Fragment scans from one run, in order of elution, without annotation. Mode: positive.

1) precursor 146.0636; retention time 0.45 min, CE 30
(75.026, 9.33) (82.065, 13.90) (98.060, 13.40) (101.042, 20.61) (128.050, 9.27) (146.060, 100.00)

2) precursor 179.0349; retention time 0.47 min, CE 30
(71.990, 15.77) (72.994, 6.11) (114.037, 36.77) (115.041, 100.00) (119.053, 5.97) (120.056, 15.34) (179.039, 5.35)

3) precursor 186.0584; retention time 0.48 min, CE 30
(74.097, 3.43) (106.065, 6.55) (130.159, 23.85) (168.048, 2.37) (186.059, 100.00)

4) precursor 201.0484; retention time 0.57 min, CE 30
(201.004, 0.69) (201.048, 100.00) (201.084, 0.64) (201.092, 0.73)

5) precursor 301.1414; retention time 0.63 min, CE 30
(80.948, 1.24) (104.037, 1.17) (135.974, 1.11) (190.063, 0.99) (301.144, 100.00)

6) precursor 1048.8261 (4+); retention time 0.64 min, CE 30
(70.065, 87.70) (72.081, 58.74) (86.097, 78.32) (120.081, 88.67) (169.097, 34.67) (183.149, 68.02) (211.144, 70.36) (270.181, 34.89) (360.122, 62.79) (367.234, 35.86) (866.372, 100.00) (928.875, 46.39) (929.204, 35.84) (1238.205, 44.38)

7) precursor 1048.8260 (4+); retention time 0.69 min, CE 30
(70.065, 72.46) (72.081, 56.20) (86.097, 67.24) (120.081, 69.73) (183.150, 56.74) (211.145, 65.58) (360.122, 49.68) (866.371, 100.00) (867.370, 39.26) (928.877, 55.57) (1103.618, 41.92) (1238.206, 59.96) (1238.706, 51.17) (1392.791, 44.85)

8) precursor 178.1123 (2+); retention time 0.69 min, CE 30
(71.990, 2.60) (114.037, 21.41) (119.053, 2.97) (170.097, 8.44) (170.600, 17.10) (171.102, 2.71) (178.112, 100.00)

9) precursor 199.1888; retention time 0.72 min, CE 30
(74.097, 1.48) (84.960, 1.04) (199.189, 100.00)

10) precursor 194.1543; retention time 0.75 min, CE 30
(98.060, 1.30) (104.071, 1.73) (129.073, 0.75) (135.044, 4.79) (194.154, 100.00)

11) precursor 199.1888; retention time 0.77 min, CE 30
(74.097, 1.82) (84.960, 1.29) (100.076, 0.81) (199.189, 100.00)

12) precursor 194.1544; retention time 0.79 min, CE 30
(98.060, 1.64) (104.071, 1.21) (135.044, 5.13) (194.154, 100.00)

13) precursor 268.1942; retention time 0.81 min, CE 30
(183.092, 4.36) (184.096, 5.47) (211.123, 100.00) (253.170, 13.43) (268.193, 92.24)

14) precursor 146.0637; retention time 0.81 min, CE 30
(79.063, 87.55) (80.096, 73.14) (84.933, 71.29) (94.881, 75.83) (95.128, 81.74) (96.940, 72.80) (97.002, 83.30) (97.917, 73.88) (98.998, 100.00) (100.070, 77.88) (104.059, 80.27) (115.850, 82.32) (138.825, 92.19) (142.127, 99.46)

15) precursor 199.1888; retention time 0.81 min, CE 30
(74.097, 1.85) (84.960, 1.57) (100.076, 0.90) (199.189, 100.00)

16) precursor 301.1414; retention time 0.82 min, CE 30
(72.899, 0.90) (80.948, 1.15) (95.129, 0.92) (101.132, 0.83) (106.065, 1.27) (173.133, 1.05) (219.274, 1.08) (269.129, 1.22) (297.279, 0.84) (301.144, 100.00)

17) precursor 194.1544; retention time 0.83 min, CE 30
(98.060, 1.27) (104.071, 1.47) (135.044, 4.23) (194.154, 100.00)

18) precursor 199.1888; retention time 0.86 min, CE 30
(74.097, 1.54) (84.960, 0.83) (199.189, 100.00)

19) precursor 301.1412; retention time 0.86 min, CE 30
(80.948, 1.10) (82.945, 0.96) (85.118, 0.87) (106.065, 1.53) (153.055, 1.55) (173.132, 1.06) (215.999, 3.34) (223.075, 1.19) (301.144, 100.00)

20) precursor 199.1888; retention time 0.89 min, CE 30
(74.097, 1.91) (84.960, 0.87) (100.076, 0.52) (199.189, 100.00)

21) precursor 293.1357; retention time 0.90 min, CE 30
(100.076, 13.85) (156.139, 100.00) (216.045, 4.12)

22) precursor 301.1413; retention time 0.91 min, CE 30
(118.099, 0.79) (139.946, 0.88) (158.939, 0.80) (161.097, 0.84) (219.271, 1.57) (301.144, 100.00)

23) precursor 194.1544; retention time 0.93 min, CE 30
(98.060, 0.94) (104.071, 1.44) (135.044, 5.12) (194.154, 100.00)

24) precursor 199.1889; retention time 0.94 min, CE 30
(74.097, 1.80) (100.076, 0.78) (199.189, 100.00)

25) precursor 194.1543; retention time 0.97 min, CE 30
(98.060, 1.50) (104.071, 1.21) (135.044, 4.74) (194.154, 100.00)

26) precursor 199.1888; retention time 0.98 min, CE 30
(74.097, 1.37) (84.960, 1.03) (100.076, 1.01) (199.189, 100.00)

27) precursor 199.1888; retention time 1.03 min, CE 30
(74.097, 1.81) (84.960, 0.99) (100.076, 0.90) (199.189, 100.00)

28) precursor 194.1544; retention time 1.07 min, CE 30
(98.060, 1.56) (104.071, 1.71) (135.044, 4.46) (194.154, 100.00)

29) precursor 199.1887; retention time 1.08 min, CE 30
(74.097, 1.62) (84.960, 0.75) (199.189, 100.00)

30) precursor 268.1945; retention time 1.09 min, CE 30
(98.984, 2.99) (183.092, 6.15) (184.095, 8.33) (211.123, 89.40) (253.170, 11.99) (268.193, 100.00)

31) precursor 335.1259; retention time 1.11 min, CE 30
(91.054, 1.39) (335.126, 100.00)

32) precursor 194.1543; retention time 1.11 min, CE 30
(98.060, 1.41) (104.071, 1.20) (135.044, 4.80) (194.154, 100.00)

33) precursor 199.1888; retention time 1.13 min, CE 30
(74.097, 1.72) (199.189, 100.00)

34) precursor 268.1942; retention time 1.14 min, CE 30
(183.092, 3.09) (184.096, 5.36) (211.123, 100.00) (253.170, 14.70) (268.193, 96.04)

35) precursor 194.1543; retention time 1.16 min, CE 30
(98.060, 0.93) (104.071, 1.37) (135.044, 4.50) (194.154, 100.00)

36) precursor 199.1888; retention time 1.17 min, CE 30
(74.097, 2.04) (100.076, 0.80) (199.189, 100.00)

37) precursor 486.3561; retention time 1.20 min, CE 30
(88.112, 100.00)

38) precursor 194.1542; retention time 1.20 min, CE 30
(98.060, 1.36) (104.070, 1.32) (129.072, 0.70) (135.044, 3.89) (194.154, 100.00)

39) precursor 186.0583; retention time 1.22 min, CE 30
(93.057, 1.04) (106.065, 6.48) (168.048, 2.20) (186.058, 100.00)

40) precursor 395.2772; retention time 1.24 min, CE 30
(395.154, 0.82) (395.277, 100.00)

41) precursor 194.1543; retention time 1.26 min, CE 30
(98.060, 1.55) (104.071, 1.99) (129.073, 0.79) (135.044, 4.44) (194.154, 100.00)

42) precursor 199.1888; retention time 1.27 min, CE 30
(74.097, 1.56) (100.076, 0.98) (199.189, 100.00)

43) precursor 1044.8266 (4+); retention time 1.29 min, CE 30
(70.065, 74.22) (72.081, 47.75) (86.097, 57.96) (120.081, 76.90) (183.149, 59.81) (211.144, 63.57) (360.123, 48.97) (866.373, 100.00) (923.543, 69.34) (923.873, 48.24) (1229.711, 43.87) (1230.206, 66.02) (1384.797, 59.91) (1385.300, 44.09)

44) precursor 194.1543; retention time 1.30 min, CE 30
(98.060, 1.34) (104.071, 1.64) (135.044, 4.29) (194.154, 100.00)

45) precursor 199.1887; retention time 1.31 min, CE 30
(74.097, 1.57) (199.189, 100.00)

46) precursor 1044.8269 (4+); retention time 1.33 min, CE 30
(70.065, 77.25) (72.081, 58.45) (86.097, 73.39) (120.081, 82.86) (183.150, 61.82) (211.144, 73.44) (360.123, 58.06) (866.372, 100.00) (923.544, 65.09) (923.876, 48.41) (1229.712, 43.53) (1230.205, 58.89) (1384.797, 55.22) (1385.296, 44.56)

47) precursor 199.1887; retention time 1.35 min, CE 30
(74.097, 2.15) (199.189, 100.00)

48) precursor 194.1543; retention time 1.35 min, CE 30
(98.060, 1.41) (104.071, 1.26) (129.073, 0.50) (135.044, 4.51) (194.154, 100.00)

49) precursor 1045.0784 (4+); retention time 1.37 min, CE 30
(70.066, 60.84) (72.081, 47.29) (86.097, 64.50) (120.081, 73.00) (183.150, 57.13) (211.145, 55.62) (213.808, 57.23) (360.123, 53.91) (866.372, 100.00) (923.541, 80.03) (1095.118, 47.19) (1229.707, 60.89) (1230.201, 82.18) (1384.801, 78.76)

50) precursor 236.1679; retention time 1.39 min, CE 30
(95.049, 3.85) (104.071, 100.00) (105.074, 4.15) (133.104, 9.42) (135.084, 4.98) (141.001, 12.37) (171.120, 16.50) (209.216, 2.22) (219.048, 49.22) (219.216, 3.15) (236.168, 51.56)

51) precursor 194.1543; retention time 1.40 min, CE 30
(98.060, 1.21) (104.071, 1.73) (135.044, 4.24) (194.154, 100.00)

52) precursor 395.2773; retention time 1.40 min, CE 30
(395.277, 100.00)

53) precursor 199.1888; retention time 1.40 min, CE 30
(74.096, 1.22) (100.076, 0.69) (199.189, 100.00)

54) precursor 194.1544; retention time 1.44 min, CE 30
(98.060, 0.93) (104.071, 1.73) (135.044, 4.33) (194.154, 100.00)

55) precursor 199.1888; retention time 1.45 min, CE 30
(74.097, 1.76) (97.065, 1.07) (115.076, 3.17) (199.189, 100.00)

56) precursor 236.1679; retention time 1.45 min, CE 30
(104.071, 100.00) (105.073, 3.35) (133.105, 5.62) (135.084, 5.22) (141.001, 12.10) (160.207, 2.64) (171.121, 21.55) (219.048, 47.73) (236.168, 39.26)

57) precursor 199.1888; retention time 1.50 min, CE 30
(74.097, 1.57) (199.189, 100.00)

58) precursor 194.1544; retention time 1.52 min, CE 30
(98.060, 1.18) (104.070, 1.33) (129.073, 0.84) (135.044, 5.21) (194.154, 100.00)

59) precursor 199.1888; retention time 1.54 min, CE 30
(74.097, 1.73) (84.960, 0.77) (199.189, 100.00)

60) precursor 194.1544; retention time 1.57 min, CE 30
(98.060, 1.28) (104.071, 1.60) (129.073, 0.81) (135.044, 4.86) (194.154, 100.00)

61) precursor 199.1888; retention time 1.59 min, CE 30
(74.097, 1.83) (111.117, 0.89) (199.189, 100.00)

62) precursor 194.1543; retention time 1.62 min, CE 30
(98.060, 1.11) (104.071, 1.25) (135.044, 4.73) (194.154, 100.00)

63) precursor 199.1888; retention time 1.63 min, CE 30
(74.097, 1.64) (80.948, 0.75) (100.076, 0.86) (199.189, 100.00)

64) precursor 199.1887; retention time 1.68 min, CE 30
(74.097, 1.54) (100.076, 0.78) (199.189, 100.00)

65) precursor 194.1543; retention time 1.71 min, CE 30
(98.060, 1.16) (104.071, 1.77) (135.044, 4.78) (194.154, 100.00)

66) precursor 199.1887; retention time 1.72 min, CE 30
(74.096, 2.00) (199.189, 100.00)

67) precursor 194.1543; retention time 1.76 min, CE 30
(98.060, 1.61) (104.071, 1.42) (135.044, 4.28) (194.154, 100.00)

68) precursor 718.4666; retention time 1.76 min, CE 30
(86.097, 7.46) (125.000, 3.54) (184.074, 100.00) (718.466, 8.71)

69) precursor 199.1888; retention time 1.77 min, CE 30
(74.096, 1.75) (100.075, 0.90) (199.189, 100.00)

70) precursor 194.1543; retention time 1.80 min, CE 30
(98.060, 1.45) (104.071, 1.72) (135.044, 5.22) (194.154, 100.00)

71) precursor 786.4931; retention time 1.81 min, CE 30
(86.097, 6.86) (125.000, 3.04) (184.074, 100.00) (786.492, 12.81)

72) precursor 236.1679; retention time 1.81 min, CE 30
(95.049, 2.61) (96.950, 2.33) (104.071, 100.00) (107.054, 2.85) (133.104, 8.66) (135.084, 4.87) (136.939, 2.59) (141.001, 12.81) (171.120, 20.70) (219.047, 51.42) (219.221, 5.41) (236.168, 46.97)

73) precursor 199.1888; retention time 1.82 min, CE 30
(74.097, 1.73) (100.076, 0.92) (199.189, 100.00)

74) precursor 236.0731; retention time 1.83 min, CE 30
(77.918, 2.62) (104.071, 100.00) (105.073, 2.65) (133.105, 14.27) (135.084, 6.21) (141.001, 10.75) (171.121, 17.02) (219.048, 38.79) (219.225, 3.73) (236.072, 3.99)

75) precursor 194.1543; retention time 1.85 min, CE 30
(98.060, 1.34) (104.071, 1.29) (135.044, 4.59) (194.154, 100.00)

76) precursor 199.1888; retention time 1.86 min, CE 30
(74.097, 1.68) (80.948, 1.05) (100.076, 0.79) (199.189, 100.00)

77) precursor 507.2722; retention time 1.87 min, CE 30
(359.184, 0.88) (507.272, 100.00)

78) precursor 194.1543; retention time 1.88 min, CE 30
(98.060, 1.22) (104.071, 1.41) (135.044, 4.55) (194.154, 100.00)

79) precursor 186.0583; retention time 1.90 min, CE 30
(93.057, 1.12) (106.065, 6.10) (168.048, 1.83) (186.058, 100.00)

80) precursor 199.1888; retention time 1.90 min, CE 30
(74.097, 2.06) (80.948, 0.81) (199.189, 100.00)

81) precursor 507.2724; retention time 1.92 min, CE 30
(359.184, 1.36) (507.272, 100.00)

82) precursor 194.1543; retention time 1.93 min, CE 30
(98.060, 1.51) (104.070, 1.29) (135.044, 4.51) (194.154, 100.00)

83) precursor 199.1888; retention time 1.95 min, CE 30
(74.097, 1.61) (199.189, 100.00)

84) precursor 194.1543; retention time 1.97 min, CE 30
(98.060, 1.33) (104.071, 1.18) (129.073, 0.77) (135.044, 3.88) (194.154, 100.00)

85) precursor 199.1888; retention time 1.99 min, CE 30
(74.097, 1.53) (80.948, 1.00) (199.189, 100.00)

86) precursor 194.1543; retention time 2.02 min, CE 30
(98.060, 1.57) (104.071, 1.79) (135.044, 4.06) (194.154, 100.00)

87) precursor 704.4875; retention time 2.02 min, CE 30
(86.097, 8.23) (125.000, 4.35) (184.074, 100.00) (704.487, 7.84)

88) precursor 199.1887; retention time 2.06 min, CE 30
(74.097, 1.71) (199.189, 100.00)

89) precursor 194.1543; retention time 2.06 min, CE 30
(98.060, 1.49) (104.071, 2.30) (129.073, 0.80) (135.044, 4.76) (194.154, 100.00)

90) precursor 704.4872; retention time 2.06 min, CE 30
(86.097, 8.51) (125.000, 4.27) (184.074, 100.00) (704.487, 12.23)

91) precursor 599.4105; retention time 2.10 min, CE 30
(93.070, 19.43) (97.065, 21.45) (107.086, 18.69) (119.086, 23.93) (121.101, 19.79) (133.102, 16.98) (145.101, 24.78) (157.102, 20.08) (165.091, 53.22) (171.117, 15.76) (181.122, 32.57) (203.143, 24.69) (221.154, 100.00) (599.411, 93.07)

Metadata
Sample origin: Arabidopsis thaliana
Acquired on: Thermo Q Exactive HF hybrid Orbitrap
Method: lipidomics, CSH C18, positive mode
Material: plant tissue
Dataset: Arabidopsis Nit1 knockout metabolomics
Repository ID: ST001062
